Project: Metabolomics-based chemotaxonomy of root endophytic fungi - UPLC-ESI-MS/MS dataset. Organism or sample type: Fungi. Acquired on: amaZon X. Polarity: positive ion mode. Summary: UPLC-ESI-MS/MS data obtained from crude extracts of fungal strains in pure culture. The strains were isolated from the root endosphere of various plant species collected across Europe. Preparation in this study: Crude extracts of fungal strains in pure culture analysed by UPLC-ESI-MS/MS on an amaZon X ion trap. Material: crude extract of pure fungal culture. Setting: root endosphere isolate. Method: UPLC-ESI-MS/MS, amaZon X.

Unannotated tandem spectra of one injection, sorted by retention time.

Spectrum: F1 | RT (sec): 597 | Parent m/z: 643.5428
m/z (Th);norm. int.
269.0870;2
288.0923;13
289.0752;4
306.0826;11
338.2126;6
356.1713;4
425.2646;5
483.2423;3
494.2766;6
495.2710;3
598.2653;3
599.3284;22
600.2779;8
624.4619;2
625.2432;100
626.2284;35
627.2093;4
//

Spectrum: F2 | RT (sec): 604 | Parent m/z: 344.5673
m/z (Th);norm. int.
118.1212;18
120.1244;38
129.1092;25
141.1370;15
157.0729;28
163.0954;37
173.0973;17
181.0533;15
197.0857;15
240.1917;20
244.9074;18
251.0064;15
271.1453;15
286.2012;32
298.2639;21
300.2907;53
301.1756;16
313.1622;13
325.1655;100
326.2129;82
326.9819;15
327.1938;51
//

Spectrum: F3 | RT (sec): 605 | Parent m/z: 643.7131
m/z (Th);norm. int.
226.2654;3
227.2466;2
269.1131;2
270.0936;3
288.0700;12
289.0865;2
306.0846;12
338.1875;5
356.1336;2
425.2500;5
443.2384;3
482.2607;4
483.2916;2
494.2271;5
599.2841;26
600.2668;8
615.2548;4
624.3404;5
625.2444;100
626.2207;26
627.3180;7
//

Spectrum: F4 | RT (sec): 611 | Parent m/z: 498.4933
m/z (Th);norm. int.
184.0472;2
236.1097;7
313.1768;3
343.0952;2
372.1385;2
411.1548;3
419.3464;3
428.3922;3
437.2882;4
458.1097;2
461.2942;3
462.1841;2
463.3304;2
478.2761;2
479.3846;9
480.3388;100
481.3289;35
482.3162;13
//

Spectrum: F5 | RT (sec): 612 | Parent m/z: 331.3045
m/z (Th);norm. int.
135.1233;3
211.1347;7
225.1794;9
227.1452;12
228.1504;3
229.2015;3
241.1175;2
245.1612;3
253.0600;2
257.1896;2
261.1140;6
267.1863;20
277.1753;6
285.1921;8
295.1599;24
311.2417;9
312.2011;7
313.1665;100
314.1387;6
//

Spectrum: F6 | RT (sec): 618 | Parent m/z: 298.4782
m/z (Th);norm. int.
133.1029;40
154.1780;71
175.0604;34
186.9756;24
193.2409;12
195.0849;20
199.2405;27
216.0226;24
219.1468;31
221.1149;14
229.1780;46
233.2407;41
241.1918;27
245.1469;30
253.1777;10
262.0842;26
263.2405;19
268.1778;27
278.0530;100
279.1513;90
279.3085;61
281.1721;59
//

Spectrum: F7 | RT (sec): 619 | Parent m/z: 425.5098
m/z (Th);norm. int.
267.1586;17
287.1434;13
289.1993;15
305.1760;20
309.2240;34
311.2014;27
322.3615;24
325.1501;19
337.2951;14
339.9621;32
352.2176;13
354.2581;32
355.1836;27
365.2618;16
367.2302;34
367.9808;21
379.3254;16
389.2843;55
406.2671;32
407.3007;100
408.3469;30
409.1664;25
//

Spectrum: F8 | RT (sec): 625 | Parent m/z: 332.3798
m/z (Th);norm. int.
225.1526;3
227.2416;5
228.2019;5
240.2825;100
241.2800;12
245.1629;3
267.1652;11
277.0533;3
295.2003;7
312.3458;15
313.1470;62
314.1980;12
315.1783;3
//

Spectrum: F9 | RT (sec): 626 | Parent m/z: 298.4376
m/z (Th);norm. int.
106.9792;20
123.1158;19
148.0373;28
186.0380;17
193.0829;22
226.0656;20
237.0316;27
240.1805;28
243.1388;17
245.1158;18
253.1190;54
261.1579;19
268.2589;54
273.7323;30
278.1346;72
279.2175;100
280.1456;37
281.0170;60
282.0529;24
282.9816;27
284.7314;29
288.1467;17
//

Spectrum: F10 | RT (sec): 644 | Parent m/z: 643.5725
m/z (Th);norm. int.
269.0734;3
270.0678;2
288.0867;19
289.1223;3
306.0928;9
310.1896;2
338.2292;6
356.2903;2
425.2845;4
482.2516;5
483.2762;3
494.3309;5
495.2722;4
538.2115;4
598.2478;5
599.2692;35
600.2935;10
615.2959;4
625.2393;100
626.2165;34
627.2557;7
//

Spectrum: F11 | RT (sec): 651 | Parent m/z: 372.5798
m/z (Th);norm. int.
120.0997;99
227.1380;52
228.0761;29
254.2092;7
255.1810;8
260.9597;8
283.2564;16
296.2866;12
304.8268;8
310.2603;12
328.0875;8
328.3631;100
329.3552;28
344.8657;6
346.1023;24
353.0851;9
353.7093;7
353.9734;17
354.3665;22
355.2947;9
355.8225;9
356.1364;9
//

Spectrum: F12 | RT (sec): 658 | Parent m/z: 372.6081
m/z (Th);norm. int.
120.1452;13
134.0216;3
177.0717;3
227.1383;4
228.2510;3
231.1156;2
235.1460;3
249.1167;2
268.2495;5
283.2665;12
284.1867;3
326.1096;3
326.7754;2
327.1476;6
328.3890;11
335.2521;14
335.9597;2
347.7725;3
352.2761;2
353.2689;100
354.2837;47
355.3046;11
//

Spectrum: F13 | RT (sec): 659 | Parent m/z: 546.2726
m/z (Th);norm. int.
176.9822;3
220.9709;5
279.1031;4
335.1542;7
377.3044;28
378.3241;13
393.2366;3
394.3264;3
403.1803;14
404.2276;3
411.3099;7
412.2701;5
483.2286;3
503.2723;3
509.4316;4
526.3375;11
527.2067;7
527.4478;3
528.2892;3
528.5697;3
529.2794;100
530.2825;34
//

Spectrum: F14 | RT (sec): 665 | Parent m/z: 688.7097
m/z (Th);norm. int.
221.1407;4
256.8260;3
257.1423;6
258.2739;3
265.0608;3
301.1663;3
309.1806;5
353.1591;2
459.2694;2
485.2070;2
503.2020;11
503.3297;3
627.2882;5
628.4225;2
668.5185;8
669.3735;6
670.2737;3
670.5936;2
670.7680;2
671.3760;100
672.3578;20
673.4117;3
//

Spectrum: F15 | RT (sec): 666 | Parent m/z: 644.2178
m/z (Th);norm. int.
221.1118;7
257.2364;9
265.1118;5
288.1082;5
301.1350;9
306.1204;4
309.1125;4
353.1932;3
371.2325;4
415.2101;3
459.2454;16
495.2757;3
539.2306;5
583.3832;5
599.2626;10
600.2650;3
624.4844;5
625.2738;45
626.2953;21
626.8534;9
627.3590;100
628.3452;16
//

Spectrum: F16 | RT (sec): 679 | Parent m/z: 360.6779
m/z (Th);norm. int.
268.3020;100
327.2703;3
341.2736;14
342.2021;4
343.1923;2
//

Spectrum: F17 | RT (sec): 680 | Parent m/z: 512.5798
m/z (Th);norm. int.
257.2596;3
283.1779;4
301.0764;6
327.1599;32
328.1934;5
367.1057;2
378.2137;2
407.0490;2
407.3124;2
451.1745;2
453.2934;2
467.2086;3
475.0471;2
493.1651;2
494.3659;6
495.3097;100
496.3813;16
497.3796;4
//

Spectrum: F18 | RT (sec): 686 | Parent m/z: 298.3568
m/z (Th);norm. int.
129.0844;23
149.0239;18
156.0491;43
185.0408;21
195.1466;19
198.0562;30
199.1020;27
217.2402;42
226.1773;42
226.9952;36
239.1257;36
240.1252;20
241.0326;71
254.2151;22
263.1160;27
268.1992;57
274.8366;26
278.0882;25
279.1309;100
280.2110;36
281.3032;18
296.1780;20
//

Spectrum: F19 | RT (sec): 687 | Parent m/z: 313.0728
m/z (Th);norm. int.
159.1186;10
171.0904;11
173.1217;12
187.1634;12
197.1283;14
205.1006;10
211.1465;16
213.1818;17
225.1065;10
227.1374;31
228.1426;26
229.1688;11
231.1300;15
239.1504;8
243.1481;8
253.1464;19
257.0953;18
265.2148;12
267.1797;100
277.1300;16
293.1994;9
295.1922;37
//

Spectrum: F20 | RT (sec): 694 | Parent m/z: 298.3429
m/z (Th);norm. int.
111.1237;29
121.1154;11
129.0812;14
131.9283;10
133.0591;25
169.0461;29
175.1156;13
183.9060;20
214.0845;17
218.0845;13
222.1468;10
235.0531;10
238.1068;14
241.2095;15
242.1134;17
250.0770;24
251.9775;27
268.1537;34
269.1781;18
275.7092;13
278.1285;41
279.2188;100
//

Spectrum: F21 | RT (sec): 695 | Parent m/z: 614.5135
m/z (Th);norm. int.
177.0648;3
221.0587;2
283.1548;3
327.1616;4
371.1805;3
415.2304;100
416.1979;16
417.1898;2
595.2766;2
597.3821;20
598.0116;3
598.3555;3
//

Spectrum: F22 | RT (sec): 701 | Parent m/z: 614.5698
m/z (Th);norm. int.
177.0264;3
309.1543;4
327.1008;7
352.8546;3
359.2018;3
371.2086;3
372.2740;3
405.2036;3
414.8644;5
415.2146;100
416.2334;11
468.2851;3
532.4906;3
570.4238;3
579.0207;7
595.1487;6
595.4861;6
596.3013;10
597.3024;59
598.0326;3
598.3295;11
599.1036;5
//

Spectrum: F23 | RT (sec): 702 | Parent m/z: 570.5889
m/z (Th);norm. int.
177.0449;3
221.1606;3
265.0895;2
283.1086;8
327.1766;5
332.1322;3
353.1580;3
371.2050;100
372.1688;18
465.1269;2
526.3372;2
550.3713;2
551.2404;2
552.4786;4
553.3127;71
553.9586;5
554.3245;16
//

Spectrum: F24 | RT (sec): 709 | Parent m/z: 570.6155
m/z (Th);norm. int.
177.0895;3
221.1454;2
265.1109;5
271.1379;4
309.0856;2
315.2270;5
353.1810;2
371.2128;24
372.2342;4
465.3302;4
509.3940;4
552.3698;2
553.3260;100
554.3347;28
555.2947;4
//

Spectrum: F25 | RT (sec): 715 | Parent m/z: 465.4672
m/z (Th);norm. int.
133.1441;8
155.0415;4
177.0815;5
239.1336;12
255.2593;24
271.1655;7
283.1378;36
319.2452;4
353.1874;100
354.1927;21
377.2974;7
385.2952;8
407.1583;4
421.3109;50
445.2169;6
446.2249;14
446.5322;4
447.2299;18
448.2936;10
449.1967;27
449.4487;5
450.0809;5
//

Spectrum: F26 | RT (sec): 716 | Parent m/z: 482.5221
m/z (Th);norm. int.
283.1326;13
464.3364;3
465.3107;100
466.2916;26
//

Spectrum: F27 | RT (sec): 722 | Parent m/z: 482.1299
m/z (Th);norm. int.
168.0531;9
177.1483;3
214.9284;2
271.0498;2
283.1406;42
284.1711;7
376.4281;2
379.2688;5
445.1422;2
453.4781;2
463.3616;4
464.2475;3
464.9350;6
465.3301;100
466.3077;21
//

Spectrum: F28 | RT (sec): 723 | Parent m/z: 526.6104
m/z (Th);norm. int.
177.0685;2
221.1141;3
255.1588;2
315.2863;4
327.1620;65
328.1517;9
329.1655;3
385.1644;4
422.2684;3
479.1701;2
489.2326;2
506.4962;2
507.4434;5
508.2686;3
508.6726;4
509.3130;100
510.3392;24
511.3344;2
//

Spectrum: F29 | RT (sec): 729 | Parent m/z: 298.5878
m/z (Th);norm. int.
105.0441;25
119.0841;16
125.9281;28
133.0193;100
139.0821;39
170.9904;16
179.0217;25
206.8655;27
209.1778;41
219.0843;25
225.0067;65
243.0843;24
243.8987;24
252.7718;42
263.2778;100
268.3277;16
271.1468;42
272.2720;29
279.0632;50
279.8531;49
280.2973;22
281.0768;59
//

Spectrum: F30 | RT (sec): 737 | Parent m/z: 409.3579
m/z (Th);norm. int.
173.1286;4
175.1441;5
195.1856;8
196.1092;5
199.1194;5
211.1258;61
212.1256;8
225.1200;8
239.0572;6
241.0912;6
245.1619;4
251.1474;7
265.0738;5
267.1664;12
269.1683;100
270.1941;18
281.1260;4
285.1677;7
321.1767;5
339.1390;4
391.2295;73
392.1982;16
//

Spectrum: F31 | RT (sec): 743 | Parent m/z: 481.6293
m/z (Th);norm. int.
283.1354;6
355.1893;100
356.1964;19
407.1795;5
423.1613;2
464.3871;2
464.8237;2
465.3243;16
//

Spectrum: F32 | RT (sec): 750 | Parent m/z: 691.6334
m/z (Th);norm. int.
335.0764;12
336.1244;13
378.2655;17
379.2368;61
413.2960;13
434.2759;15
435.2845;28
452.2422;29
453.2597;100
460.1754;9
463.2097;14
481.2720;10
523.1636;10
545.1973;13
564.2746;17
571.3196;10
573.4329;9
575.3866;18
579.2097;11
672.2847;19
674.2494;12
675.2347;13
//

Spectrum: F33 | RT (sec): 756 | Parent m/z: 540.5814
m/z (Th);norm. int.
283.2621;2
327.1828;30
328.1082;5
329.2723;6
479.3606;2
493.2570;2
494.3253;2
520.4617;2
521.5484;3
522.4203;8
523.2938;100
524.3524;28
525.3004;4
//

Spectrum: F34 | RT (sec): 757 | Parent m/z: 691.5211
m/z (Th);norm. int.
232.1459;4
269.2555;2
336.2121;12
350.1487;19
351.2254;4
359.1732;3
367.0987;3
368.1937;4
463.2638;8
464.2802;3
503.3180;4
545.1757;5
563.2490;44
564.2927;8
571.4381;6
577.2922;18
578.3154;4
671.2480;3
672.4248;7
673.4584;5
674.5286;4
675.2691;100
//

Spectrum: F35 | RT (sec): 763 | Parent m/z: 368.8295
m/z (Th);norm. int.
118.0577;23
125.1469;15
185.1406;16
213.0531;19
250.9904;14
273.2249;16
274.7098;18
282.0538;32
296.2889;19
311.1776;31
315.2096;17
321.7767;19
322.8918;14
324.3205;100
324.9594;17
327.1131;38
345.3673;17
346.8592;23
349.0270;15
352.1549;49
352.3180;24
355.8967;18
//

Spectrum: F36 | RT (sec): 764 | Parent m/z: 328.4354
m/z (Th);norm. int.
117.1244;20
120.0861;16
129.0714;44
131.0612;19
143.0198;21
145.0576;21
157.1223;27
159.1753;17
167.0622;19
171.1460;50
172.1651;27
183.1224;16
185.0841;85
186.2223;100
187.2375;15
199.1125;31
200.1526;28
213.0514;24
223.1352;28
299.1793;45
309.1722;27
311.2357;28
//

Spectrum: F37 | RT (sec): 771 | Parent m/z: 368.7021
m/z (Th);norm. int.
214.1762;23
227.0907;46
269.1926;17
307.2250;15
310.9908;13
322.2238;31
324.2463;100
325.7097;20
326.1563;87
327.1108;67
340.8760;26
343.7910;22
344.2193;15
345.1762;33
345.3535;16
346.2047;25
346.9030;24
348.1785;34
349.0831;25
349.3700;12
350.1649;17
351.2353;28
//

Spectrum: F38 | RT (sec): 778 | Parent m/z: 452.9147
m/z (Th);norm. int.
281.1572;6
295.1159;23
297.0737;7
309.1683;93
311.1366;16
323.1544;8
325.1605;53
339.1794;10
410.2598;26
411.1931;100
412.3051;11
413.1932;100
431.4886;11
432.0410;36
432.7299;31
433.0276;17
433.3302;14
433.6763;16
434.2619;15
435.3061;52
450.0432;6
451.0968;8
//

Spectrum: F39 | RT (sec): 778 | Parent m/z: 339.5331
m/z (Th);norm. int.
135.1360;3
157.1544;3
163.1671;4
167.1823;4
171.1660;5
177.1843;5
185.1659;6
191.2230;5
195.1991;3
199.1645;8
213.1749;7
223.2106;5
227.2141;6
237.2524;4
241.1763;13
255.2484;9
269.2319;7
283.2181;3
303.2980;30
304.2820;10
321.2789;100
322.2763;15
//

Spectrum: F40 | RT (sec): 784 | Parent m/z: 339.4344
m/z (Th);norm. int.
126.9105;6
135.1355;7
149.1764;7
153.9738;5
207.1738;4
213.9908;4
219.1774;14
220.2490;5
233.1408;6
241.1069;6
242.2213;5
248.2406;5
255.0790;8
263.1518;5
265.2806;4
283.0357;4
296.3145;6
303.3203;47
317.1173;5
321.2841;100
322.2240;20
324.2407;5
//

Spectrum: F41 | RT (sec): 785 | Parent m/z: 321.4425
m/z (Th);norm. int.
107.1107;19
109.0959;23
133.1015;7
135.0390;15
149.1277;9
150.1227;7
169.0846;6
172.9984;7
178.0845;11
191.1585;16
196.1468;13
219.0536;7
223.2719;6
247.1782;9
252.2717;6
302.1995;12
303.2819;100
311.3373;10
//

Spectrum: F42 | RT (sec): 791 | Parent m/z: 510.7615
m/z (Th);norm. int.
177.0579;2
228.2184;2
256.2498;17
283.2582;32
311.3190;3
327.1976;2
492.4382;4
493.3551;100
494.3233;27
495.3390;7
//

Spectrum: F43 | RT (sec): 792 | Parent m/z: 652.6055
m/z (Th);norm. int.
309.2774;100
310.3031;17
311.2919;4
354.3223;2
441.2997;4
459.3052;2
479.2478;3
547.0212;2
606.1110;3
607.3979;2
608.6298;3
633.4041;8
634.6895;7
635.3576;72
636.2957;12
637.2648;2
650.9596;3
//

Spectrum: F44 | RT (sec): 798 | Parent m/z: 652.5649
m/z (Th);norm. int.
283.3162;2
309.2818;100
310.3213;20
335.3891;3
353.2412;2
441.1478;3
590.8925;3
593.3506;3
605.4229;2
606.2429;3
608.2943;3
615.4366;3
616.4163;3
617.3970;4
632.4648;5
633.1559;5
633.3679;3
633.9327;3
634.5186;10
634.9479;7
635.3274;60
636.2846;14
//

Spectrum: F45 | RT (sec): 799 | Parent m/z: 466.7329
m/z (Th);norm. int.
186.2403;9
239.0904;8
283.1721;9
408.3044;2
421.2459;4
422.3573;2
447.3402;3
448.3489;4
449.3219;100
450.3333;27
451.3223;14
//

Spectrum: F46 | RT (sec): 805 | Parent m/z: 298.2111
m/z (Th);norm. int.
100.0929;22
120.0844;16
134.0467;33
135.0650;11
187.1157;56
190.0845;37
196.8695;18
197.0733;27
213.1157;45
217.1155;24
236.1780;19
236.8658;13
237.9901;12
249.7713;10
251.1722;57
252.8035;18
253.0701;34
255.2417;18
277.9987;11
278.2426;38
279.1607;100
286.7410;16
//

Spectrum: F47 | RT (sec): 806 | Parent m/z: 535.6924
m/z (Th);norm. int.
199.0983;77
298.2546;31
312.3267;45
313.2608;23
406.3454;26
415.2974;37
450.5485;29
455.3590;23
471.3580;28
489.2692;59
490.9339;22
491.1185;25
499.3516;30
516.4442;27
517.2335;65
518.3021;41
519.2808;54
525.7067;100
526.2650;96
526.7941;54
527.3757;53
527.8065;24
//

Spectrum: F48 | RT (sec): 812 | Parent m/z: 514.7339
m/z (Th);norm. int.
212.1887;6
240.3035;71
241.2232;12
268.2151;3
269.0845;4
302.7719;3
373.1545;5
392.8056;3
395.2649;9
396.2672;5
423.5070;100
424.4977;5
424.6545;5
449.0376;4
450.3556;3
467.1470;3
495.1725;7
496.3085;3
496.9729;3
504.3037;4
504.7978;5
505.7907;3
//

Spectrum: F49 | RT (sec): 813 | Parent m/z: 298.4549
m/z (Th);norm. int.
110.9976;42
121.1256;31
131.0531;31
142.9595;59
186.0785;64
208.2092;24
210.9281;26
215.0219;100
217.0219;57
223.0529;69
228.9920;82
239.0528;25
254.7691;23
269.1776;41
271.1782;81
278.1154;42
280.0183;36
280.3059;75
281.0852;62
281.2793;23
282.2717;48
296.3696;26
//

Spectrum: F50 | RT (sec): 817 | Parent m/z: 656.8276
m/z (Th);norm. int.
265.2573;2
313.2204;11
353.1924;3
357.2729;6
371.2322;4
415.2145;10
416.2036;3
551.1858;2
551.4308;3
579.1799;2
595.4471;2
596.2814;2
611.1589;3
620.3552;2
639.3813;100
640.3640;21
641.3026;6
//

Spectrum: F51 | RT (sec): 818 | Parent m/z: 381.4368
m/z (Th);norm. int.
155.1158;6
161.1468;9
171.9591;6
176.1463;4
215.2082;9
226.9610;7
227.1141;6
236.8656;6
296.2095;6
298.8344;4
307.2725;6
310.2730;6
312.3693;5
334.7718;6
335.2418;6
339.2380;14
353.3657;7
361.2406;6
362.8003;10
363.2177;100
364.0618;9
364.2914;14
//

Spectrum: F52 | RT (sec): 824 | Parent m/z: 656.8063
m/z (Th);norm. int.
221.1234;8
265.0509;6
327.2228;6
357.3591;5
373.2556;5
383.2853;6
397.1833;5
415.2410;18
459.2960;19
467.3448;5
468.4109;6
579.2869;6
595.4246;8
611.2727;9
619.4141;7
636.4171;5
637.3087;5
637.5148;7
638.4666;6
639.4009;100
640.3644;64
641.3581;13
//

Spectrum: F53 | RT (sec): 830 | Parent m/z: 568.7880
m/z (Th);norm. int.
221.1192;4
265.0799;4
269.2376;4
283.1689;5
309.1440;3
311.3785;4
327.1336;9
357.2125;3
371.1719;23
372.1815;3
409.2944;3
437.3978;3
439.2664;3
505.4169;5
523.4139;5
533.2723;5
535.2596;3
550.3499;7
550.8162;5
551.4006;100
552.3850;37
553.3759;20
//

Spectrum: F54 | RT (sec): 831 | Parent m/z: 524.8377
m/z (Th);norm. int.
177.0884;3
227.2029;2
239.1278;2
283.1676;7
315.1205;4
327.1944;22
479.3213;3
506.2806;2
506.5874;3
507.3595;100
508.3774;41
509.3242;23
//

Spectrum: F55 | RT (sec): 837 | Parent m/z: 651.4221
m/z (Th);norm. int.
283.2548;3
309.1851;2
351.3150;18
352.1763;2
359.2981;3
369.3395;5
377.3295;17
378.3268;4
395.2181;3
491.3402;2
533.3763;2
613.4677;2
615.3999;100
616.3295;24
617.3898;11
631.4326;4
633.3785;12
633.7424;3
634.4373;6
635.2125;2
649.4506;3
//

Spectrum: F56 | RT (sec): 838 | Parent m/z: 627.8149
m/z (Th);norm. int.
223.0497;19
268.9823;22
269.2956;45
283.2676;63
352.3196;18
355.0167;86
370.3606;20
371.1651;51
415.2525;86
429.0203;18
445.1698;19
481.3079;21
582.3816;23
582.8364;19
590.3153;19
591.3518;34
593.4178;61
608.3177;34
609.2960;87
610.4658;44
611.3470;100
612.2194;20
//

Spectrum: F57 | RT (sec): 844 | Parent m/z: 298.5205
m/z (Th);norm. int.
128.1156;47
147.1465;41
173.2034;64
179.1156;62
200.9594;51
205.0220;39
225.9594;44
237.2719;75
238.1775;40
240.1775;44
243.2404;54
245.0540;94
252.8458;83
253.1786;49
261.2729;56
262.1786;94
268.2779;66
269.1183;64
270.2719;75
279.3063;100
280.2409;42
296.3281;59
//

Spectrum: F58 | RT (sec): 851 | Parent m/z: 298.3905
m/z (Th);norm. int.
101.0720;28
111.0865;68
133.0216;27
180.0526;22
186.2407;34
187.9902;17
195.0844;33
198.0532;26
223.1783;100
225.0214;20
227.0842;61
239.0321;51
241.2409;41
250.8657;22
253.2061;60
254.8650;23
255.3046;23
261.2089;14
270.1777;33
279.0496;68
279.2800;26
280.0840;58
//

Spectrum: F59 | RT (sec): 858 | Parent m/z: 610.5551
m/z (Th);norm. int.
268.9514;15
269.9399;4
270.8965;3
284.9707;10
355.0000;100
356.0036;32
357.0445;11
414.9668;3
593.4810;2
//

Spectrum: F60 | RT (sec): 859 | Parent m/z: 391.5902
m/z (Th);norm. int.
149.0299;100
149.9803;8
151.1339;3
163.0508;3
166.9933;20
176.9925;3
178.0212;3
195.0547;12
250.9953;10
251.9894;3
260.2401;4
279.0866;27
284.2099;4
321.2617;3
331.0210;3
333.0896;4
346.7038;3
347.2654;3
373.0822;4
373.3304;5
375.0608;8
375.3113;5
//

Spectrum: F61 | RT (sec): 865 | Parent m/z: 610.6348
m/z (Th);norm. int.
268.9536;11
269.9178;2
284.9651;6
285.9284;2
355.0423;100
356.0197;26
357.0604;10
371.0382;3
415.0010;3
593.3224;4
//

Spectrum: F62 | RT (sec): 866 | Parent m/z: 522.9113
m/z (Th);norm. int.
212.0727;8
268.2918;3
271.2433;9
283.0569;4
294.3040;2
296.3012;28
297.3215;7
298.3519;100
299.3423;16
354.3035;3
365.2406;2
419.3867;6
426.3344;4
439.3033;3
460.8659;3
475.3655;2
477.3032;3
477.5280;3
504.2177;4
505.3082;5
506.3182;5
507.1878;6
//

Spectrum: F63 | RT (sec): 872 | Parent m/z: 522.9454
m/z (Th);norm. int.
269.3014;10
270.2778;27
271.2846;5
296.2951;100
297.2541;13
298.3323;42
299.3516;4
335.3656;3
410.2821;3
453.4247;3
461.3365;3
465.2415;5
477.3665;9
479.5716;2
486.3372;5
503.3991;6
504.0145;3
504.2923;11
505.2293;12
506.3847;7
507.0140;3
507.4562;4
//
